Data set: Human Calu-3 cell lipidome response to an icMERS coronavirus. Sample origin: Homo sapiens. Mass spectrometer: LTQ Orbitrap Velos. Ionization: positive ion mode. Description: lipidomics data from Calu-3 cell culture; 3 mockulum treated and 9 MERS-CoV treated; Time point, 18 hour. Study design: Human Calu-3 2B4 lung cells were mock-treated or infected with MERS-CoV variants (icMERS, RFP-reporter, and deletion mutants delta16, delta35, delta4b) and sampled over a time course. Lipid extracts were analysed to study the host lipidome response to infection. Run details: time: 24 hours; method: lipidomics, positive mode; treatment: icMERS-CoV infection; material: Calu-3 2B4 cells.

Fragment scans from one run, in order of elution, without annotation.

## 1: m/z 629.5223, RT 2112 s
363.2742; 2
431.3369; 20
461.3347; 3
475.3999; 8
487.3993; 3
500.4055; 1
517.3976; 37
543.4618; 8
614.5003; 2
629.5228; 100

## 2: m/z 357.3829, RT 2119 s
99.0237; 17
128.9530; 45
185.2100; 31
213.2406; 30
255.2465; 22
268.9955; 59
286.0092; 31
287.0054; 100
310.2585; 21
316.8558; 25
339.3501; 33

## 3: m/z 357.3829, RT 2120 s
96.9025; 11
217.1588; 15
234.0770; 8
245.2216; 14
269.0877; 48
283.2601; 9
285.1197; 9
287.1983; 9
297.2342; 18
299.0822; 9
301.2422; 8
312.3691; 28
313.1096; 12
315.0801; 17
328.1970; 10
339.3577; 68
340.4149; 100
341.1631; 18

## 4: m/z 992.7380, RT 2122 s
259.2084; 11
277.1529; 46
295.2524; 58
333.3113; 19
351.2358; 28
489.4459; 11
515.3766; 34
517.4518; 33
533.5169; 21
535.4285; 33
553.5372; 16
627.4992; 63
645.5876; 100
663.5441; 36
809.7576; 15
921.8012; 13
939.8214; 21
975.7805; 19

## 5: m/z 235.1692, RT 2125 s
120.9880; 7
123.0522; 13
128.9306; 10
137.0497; 7
137.8197; 8
147.1121; 9
161.0463; 18
164.8174; 13
173.0973; 8
176.0157; 9
177.1426; 10
178.1940; 8
179.0744; 55
189.1819; 19
191.1125; 22
193.0570; 53
194.0259; 7
217.0960; 100

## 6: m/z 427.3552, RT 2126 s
110.9706; 6
129.0331; 11
185.1249; 11
203.1082; 6
269.1116; 100
279.2051; 4
287.1277; 20
301.0286; 6
315.2910; 25
329.2129; 7
341.2068; 6
343.0767; 9
353.1961; 5
367.3104; 12
371.3737; 8
385.1486; 4
409.4155; 50
410.4225; 14

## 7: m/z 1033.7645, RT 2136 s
663.0843; 22
691.5246; 22
817.7037; 37
845.2769; 28
884.7396; 33
903.8141; 26
914.7291; 43
932.7331; 33
948.6412; 92
949.2754; 46
953.5424; 31
959.3372; 32
963.7128; 24
973.4633; 29
974.5122; 33
975.4935; 100
997.6916; 45
1016.0876; 48

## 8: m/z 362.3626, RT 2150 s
142.0215; 9
147.1551; 16
151.1944; 17
198.1192; 7
223.1039; 10
230.2599; 12
231.0865; 8
232.9250; 20
246.9915; 13
289.3136; 11
292.2510; 10
307.0759; 8
317.2811; 23
320.2068; 8
327.1757; 8
330.9178; 9
344.3171; 70
345.3258; 100

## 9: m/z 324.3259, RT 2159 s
97.1244; 3
109.0606; 4
123.0993; 5
151.0696; 4
163.1162; 3
233.1911; 5
251.2437; 9
253.2590; 20
254.2529; 3
263.9874; 3
265.2157; 3
271.2383; 100
289.3330; 16
306.2996; 10
307.2875; 38
308.3022; 4

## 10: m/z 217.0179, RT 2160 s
110.9719; 10
113.1010; 4
128.9772; 9
143.1142; 6
149.0180; 4
155.0690; 58
157.0815; 54
161.0354; 7
170.7980; 4
173.1258; 100
175.0599; 14
189.0900; 5
199.0850; 82
200.1403; 6

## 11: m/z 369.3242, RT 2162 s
182.9461; 3
243.2207; 3
259.1538; 3
267.1828; 5
281.0998; 5
284.9613; 4
287.0087; 6
295.2124; 4
309.2813; 6
324.3102; 6
325.3362; 3
327.0911; 13
351.3291; 100
352.3606; 25

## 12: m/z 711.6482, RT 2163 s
369.0301; 14
528.6554; 14
560.8206; 14
571.4185; 17
613.6565; 27
622.7134; 15
626.3746; 25
627.1470; 26
631.0601; 17
649.4781; 31
651.6250; 31
653.4093; 41
655.3453; 29
671.1466; 31
684.4215; 15
693.4393; 100
694.5062; 89
703.2220; 27
